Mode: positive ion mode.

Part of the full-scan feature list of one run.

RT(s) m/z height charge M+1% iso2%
114 287.990 1.1e1 - - -
115 148.060 1.1e1 - - -
116 130.966 5.1e1 - - -
116 127.047 5.1e0 - - -
117 114.966 1.4e1 - - -
117 158.017 1.2e1 - - -
117 156.983 1.4e1 - - -
118 133.110 4.1e1 - - -
118 186.959 4.5e1 - - -
118 121.067 3.4e1 - - -
120 241.155 1.8e1 - - -
120 649.234 3.9e1 - - -
120 157.993 9.3e0 - - -
123 130.020 8.9e0 - - -
123 193.929 7.1e0 - - -
124 130.971 5.4e1 - - -
124 111.034 2.0e1 - - -
124 241.159 1.2e1 - - -
125 119.054 5.1e0 - - -
125 141.962 7.9e1 - - -
125 113.969 3.4e1 - - -
126 128.957 2.9e1 - - -
126 101.046 8.1e0 - - -
127 112.021 1.2e1 - - -
128 102.030 1.0e1 - - -
128 143.957 1.3e1 - - -
129 422.110 6.2e1 - - -
129 132.098 1.0e1 - - -
130 110.022 6.1e0 - - -
132 202.958 1.7e1 - - -
133 111.025 3.7e1 - - -
133 113.967 3.1e1 - - -
133 128.950 2.9e1 - - -
133 182.970 1.8e1 - - -
134 166.102 7.1e0 - - -
134 142.972 7.1e0 - - -
134 201.049 6.1e0 - - -
136 130.967 5.9e1 - - -
136 111.031 2.9e1 - - -
136 128.958 2.3e1 - - -
136 147.048 9.0e0 - - -
136 183.069 5.1e0 - - -
136 179.067 1.1e1 - - -
137 143.956 1.1e1 - - -
138 153.964 8.1e0 - - -
138 102.017 1.0e1 - - -
139 114.976 1.5e1 - - -
139 172.018 6.6e0 - - -
140 210.899 5.1e0 - - -
142 249.061 8.1e0 - - -
142 155.970 5.1e0 - - -
142 158.001 2.2e1 - - -
144 128.947 2.6e1 - - -
145 143.958 1.6e1 - - -
146 139.016 2.1e1 - - -
146 111.982 9.2e0 - - -
146 365.148 4.1e0 - - -
147 114.982 1.4e1 - - -
148 130.967 6.2e1 - - -
148 140.982 4.1e0 - - -
148 141.965 7.8e1 - - -
149 111.030 3.7e1 - - -
149 112.960 5.1e0 - - -
150 143.973 1.1e1 - - -
150 112.017 9.0e0 - - -
150 110.030 5.5e0 - - -
151 113.959 1.7e1 - - -
151 110.010 9.1e0 - - -
151 194.113 5.1e0 - - -
152 157.036 1.4e1 - - -
152 101.044 1.4e1 - - -
152 130.971 6.8e1 - - -
152 114.974 1.7e1 - - -
152 142.960 9.1e0 - - -
153 121.093 1.4e1 - - -
153 111.983 7.1e0 - - -
153 111.018 4.1e1 - - -
155 143.963 1.0e1 - - -
155 128.958 2.9e1 - - -
156 155.001 1.0e1 - - -
156 130.058 4.1e0 - - -
157 368.091 8.2e1 - - -
157 110.021 1.3e1 - - -
158 184.973 9.4e0 - - -
158 156.972 2.1e1 - - -
158 102.020 8.1e0 - - -
160 370.999 4.8e1 - - -
160 185.999 5.1e0 - - -
160 117.938 5.8e0 - - -
161 130.970 5.8e1 - - -
161 102.089 4.1e0 - - -
162 110.013 1.3e1 - - -
163 172.003 2.0e1 - - -
164 154.994 1.4e1 - - -
167 111.026 5.6e1 - - -
168 113.969 3.2e1 - - -
168 114.971 1.5e1 - - -
169 145.940 1.1e1 - - -
170 128.952 3.0e1 - - -
171 117.938 6.1e0 - - -
171 113.964 3.6e1 - - -
171 339.103 9.7e0 - - -
173 117.938 6.1e0 - - -
174 171.990 1.3e1 - - -
174 113.969 4.6e1 - - -
174 158.008 2.7e1 - - -
174 281.067 6.1e0 - - -
177 128.948 1.7e1 - - -
179 157.998 2.6e1 - - -
180 186.963 4.4e1 - - -
180 182.957 1.1e1 - - -
180 119.051 6.3e0 - - -
180 130.006 8.1e0 - - -
182 112.016 1.8e1 - - -
182 128.955 2.8e1 - - -
182 110.018 2.4e1 - - -
182 117.951 1.0e1 - - -
183 131.967 5.6e0 - - -
185 111.024 5.8e1 - - -
185 130.019 7.0e0 - - -
187 113.966 3.8e1 - - -
187 110.022 1.7e1 - - -
187 102.020 1.4e1 - - -
188 130.969 8.0e1 - - -
188 139.036 9.3e0 - - -
189 114.970 9.1e0 - - -
189 157.032 8.3e0 - - -
189 100.507 8.0e0 - - -
189 142.971 7.1e0 - - -
191 145.940 1.2e1 - - -
191 114.978 1.1e1 - - -
191 193.938 6.1e0 - - -
191 203.064 4.1e0 - - -
192 155.035 6.6e1 - - -
193 139.024 1.7e1 - - -
193 319.094 7.1e0 - - -
194 143.964 1.2e1 - - -
194 141.959 5.3e1 - - -
194 129.039 1.5e1 - - -
195 113.966 3.5e1 - - -
195 111.025 5.0e1 - - -
196 147.048 9.9e0 - - -
196 112.958 7.4e0 - - -
196 177.050 6.2e1 - - -
196 172.007 1.4e1 - - -
197 187.939 4.0e0 - - -
197 208.927 4.7e0 - - -
198 156.969 1.9e1 - - -
198 129.045 1.2e1 - - -
199 186.959 4.3e1 - - -
199 143.962 1.1e1 - - -
200 172.001 1.6e1 - - -
200 147.059 5.8e0 - - -
201 167.100 1.5e1 - - -
202 383.049 8.5e0 - - -
202 600.183 1.3e1 - - -
203 141.965 5.1e1 - - -
203 178.055 3.9e1 - - -
204 611.226 7.5e0 - - -
204 549.145 4.3e0 - - -
205 356.009 2.4e1 - - -
207 113.964 2.9e1 - - -
208 112.018 2.1e1 - - -
209 130.014 9.1e0 - - -
209 143.961 1.5e1 - - -
209 157.052 9.8e0 - - -
209 102.013 8.4e0 - - -
210 128.954 3.8e1 - - -
210 115.960 4.7e0 - - -
211 130.965 6.3e1 - - -
212 111.026 6.1e1 - - -
212 129.046 1.4e1 - - -
212 169.969 7.1e0 - - -
213 114.968 1.0e1 - - -
215 110.017 2.0e1 - - -
215 169.992 1.3e1 - - -
215 101.056 9.4e0 - - -
215 119.049 6.6e0 - - -
216 143.036 6.7e0 - - -
217 580.144 4.9e1 - - -
217 100.502 5.1e0 - - -
217 113.965 3.2e1 - - -
218 141.960 5.3e1 - - -
218 156.969 1.6e1 - - -
219 455.100 6.1e0 - - -
220 110.022 2.1e1 - - -
221 159.981 8.8e0 - - -
221 158.002 2.7e1 - - -
221 457.114 1.2e1 - - -
221 130.010 1.0e1 - - -
222 186.959 5.3e1 - - -
222 595.143 1.3e1 - - -
222 261.001 1.6e1 - - -
224 110.019 2.8e1 - - -
224 131.977 5.1e0 - - -
225 141.963 5.4e1 - - -
225 114.970 1.2e1 - - -
226 113.969 3.7e1 - - -
226 375.124 1.0e1 - - -
226 100.509 1.2e1 - - -
228 338.556 5.9e1 - - -
228 607.081 1.3e1 - - -
228 598.130 1.9e1 - - -
228 1765.263 1.6e1 - - -
228 685.094 1.6e1 - - -
229 1741.331 6.2e1 1 138 -
229 1794.262 2.6e1 - - -
229 156.978 1.3e1 - - -
229 585.760 2.1e1 - - -
229 112.023 2.0e1 - - -
230 128.951 1.9e1 - - -
230 676.081 2.6e1 - - -
231 1217.133 3.5e1 - - -
231 651.128 2.0e1 - - -
231 583.508 2.6e1 - - -
231 149.973 1.2e1 - - -
231 129.038 6.4e0 - - -
232 637.076 1.1e1 - - -
233 158.002 2.5e1 - - -
233 139.031 1.2e1 - - -
233 141.966 4.7e1 - - -
235 233.087 7.8e1 - - -
235 420.255 2.4e1 - - -
238 154.996 1.8e1 - - -
238 186.962 5.0e1 - - -
239 111.020 6.5e1 - - -
239 156.967 1.9e1 - - -
240 130.970 7.1e1 - - -
240 582.141 3.1e1 - - -
241 111.023 7.3e1 - - -
241 141.961 4.9e1 - - -
242 110.024 1.6e1 - - -
244 1746.221 6.9e1 - - -
244 594.162 3.3e1 - - -
245 716.015 1.5e1 - - -
247 112.014 1.7e1 - - -
250 1182.214 2.8e1 - - -
250 159.966 1.4e1 - - -
250 156.971 1.3e1 - - -
250 111.982 1.2e1 - - -
253 111.025 5.4e1 - - -
254 128.959 3.2e1 - - -
254 495.111 8.2e1 - - -
254 114.975 1.0e1 - - -
255 186.954 3.8e1 - - -
256 611.140 2.1e1 - - -
257 339.049 1.1e1 - - -
257 634.128 2.3e1 - - -
258 1213.283 7.9e1 - - -
258 600.163 2.3e1 - - -
258 156.963 1.3e1 - - -
258 593.168 1.2e1 - - -
260 111.021 7.1e1 - - -
260 139.030 1.8e1 - - -
261 110.018 2.2e1 - - -
262 130.971 7.9e1 - - -
262 112.014 2.3e1 - - -
262 113.965 3.9e1 - - -
263 622.208 8.2e0 - - -
263 159.966 2.2e1 - - -
264 760.201 7.5e1 - - -
264 482.234 6.0e1 - - -
265 409.193 4.2e1 - - -
265 841.114 6.2e1 - - -
265 440.105 2.0e1 - - -
265 657.199 1.8e1 - - -
266 128.955 3.1e1 - - -
266 611.236 1.0e1 - - -
268 149.952 1.0e1 - - -
269 101.063 1.0e1 - - -
270 130.017 1.2e1 - - -
271 110.022 2.7e1 - - -
272 114.973 7.6e0 - - -
273 141.961 4.7e1 - - -
273 111.970 6.4e0 - - -
273 158.003 3.6e1 - - -
274 100.505 1.1e1 - - -
276 789.169 1.7e1 - - -
277 143.961 1.1e1 - - -
277 169.970 7.2e0 - - -
278 128.958 3.8e1 - - -
279 578.132 1.7e1 - - -
279 112.017 3.0e1 - - -
281 130.969 6.9e1 - - -
281 610.165 1.1e1 - - -
282 951.157 2.3e1 - - -
282 590.033 9.1e0 - - -
286 156.970 2.0e1 - - -
286 591.187 6.1e0 - - -
287 130.966 7.3e1 - - -
287 112.027 2.2e1 - - -
287 102.035 1.1e1 - - -
287 165.064 7.1e0 - - -
288 141.966 5.7e1 - - -
289 139.017 1.0e1 - - -
289 130.969 7.9e1 - - -
289 111.522 1.4e1 - - -
290 141.960 6.2e1 - - -
290 147.061 1.0e1 - - -
290 112.015 2.9e1 - - -
292 459.119 3.6e1 - - -
293 783.166 1.8e1 - - -
294 177.065 2.0e1 - - -
295 158.008 2.7e1 - - -
297 112.022 3.2e1 - - -
297 102.020 1.9e1 - - -
297 249.072 8.1e0 - - -
298 447.135 2.3e1 - - -
300 119.052 1.5e1 - - -
300 141.960 5.0e1 - - -
300 112.016 3.6e1 - - -
300 171.995 2.3e1 - - -
301 113.963 2.8e1 - - -
302 110.016 3.3e1 - - -
302 149.955 1.2e1 - - -
302 647.131 7.4e0 - - -
303 209.178 9.5e0 - - -
303 155.008 1.3e1 - - -
303 143.968 1.1e1 - - -
304 110.020 2.8e1 - - -
304 667.282 9.1e0 - - -
304 112.514 4.1e0 - - -
304 141.964 5.9e1 - - -
305 100.506 1.1e1 - - -
305 115.975 9.1e0 - - -
305 147.967 4.1e0 - - -
306 478.118 7.5e1 - - -
307 102.010 6.9e0 - - -
307 785.284 4.1e0 - - -
307 110.023 2.9e1 - - -
307 103.041 1.3e1 - - -
308 171.998 2.9e1 - - -
309 609.221 1.1e1 - - -
309 154.991 2.4e1 - - -
312 112.020 3.2e1 - - -
312 677.288 1.8e1 - - -
313 743.256 1.1e1 - - -
313 114.975 1.5e1 - - -
313 208.945 1.2e1 - - -
314 527.168 1.0e1 - - -
314 100.515 1.6e1 - - -
315 141.966 5.8e1 - - -
316 113.967 4.9e1 - - -
316 130.005 1.3e1 - - -
317 141.961 6.4e1 - - -
318 713.242 2.7e1 - - -
318 214.185 5.1e1 - - -
318 546.021 1.6e1 - - -
318 126.970 8.1e0 - - -
319 515.107 2.9e1 - - -
319 102.013 1.2e1 - - -
320 718.260 6.1e0 - - -
321 713.209 1.3e1 - - -
321 759.212 7.1e0 - - -
321 113.966 4.2e1 - - -
322 114.976 1.2e1 - - -
322 110.018 3.2e1 - - -
323 186.963 8.2e1 - - -
323 112.017 3.8e1 - - -
324 154.997 2.2e1 - - -
324 139.030 1.6e1 - - -
324 100.504 1.0e1 - - -
324 142.983 7.7e0 - - -
325 111.523 1.2e1 - - -
325 129.998 7.8e0 - - -
326 141.962 6.1e1 - - -
326 159.967 2.4e1 - - -
326 165.995 8.1e0 - - -
326 102.009 7.1e0 - - -
327 186.960 8.4e1 - - -
329 112.013 3.7e1 - - -
329 117.935 1.1e1 - - -
330 113.020 9.1e0 - - -
331 494.141 6.9e1 - - -
331 720.212 6.0e1 - - -
332 671.259 1.1e1 - - -
333 119.049 1.0e1 - - -
333 691.188 2.3e1 - - -
334 111.972 1.3e1 - - -
336 102.011 1.1e1 - - -
336 140.961 6.1e0 - - -
337 236.936 1.4e1 - - -
337 139.021 1.3e1 - - -
337 100.505 8.0e0 - - -
338 139.969 8.1e0 - - -
338 101.040 7.8e0 - - -
340 155.000 1.6e1 - - -
340 113.966 4.2e1 - - -
340 117.943 8.1e0 - - -
342 937.340 9.1e0 - - -
343 128.961 3.5e1 - - -
343 1212.208 2.1e1 - - -
343 102.022 1.4e1 - - -
343 100.514 1.4e1 - - -
343 711.280 5.4e0 - - -
344 584.356 6.8e0 - - -
344 578.124 6.2e1 - - -
344 110.022 4.3e1 - - -
344 154.987 2.3e1 - - -
344 634.026 9.1e0 - - -
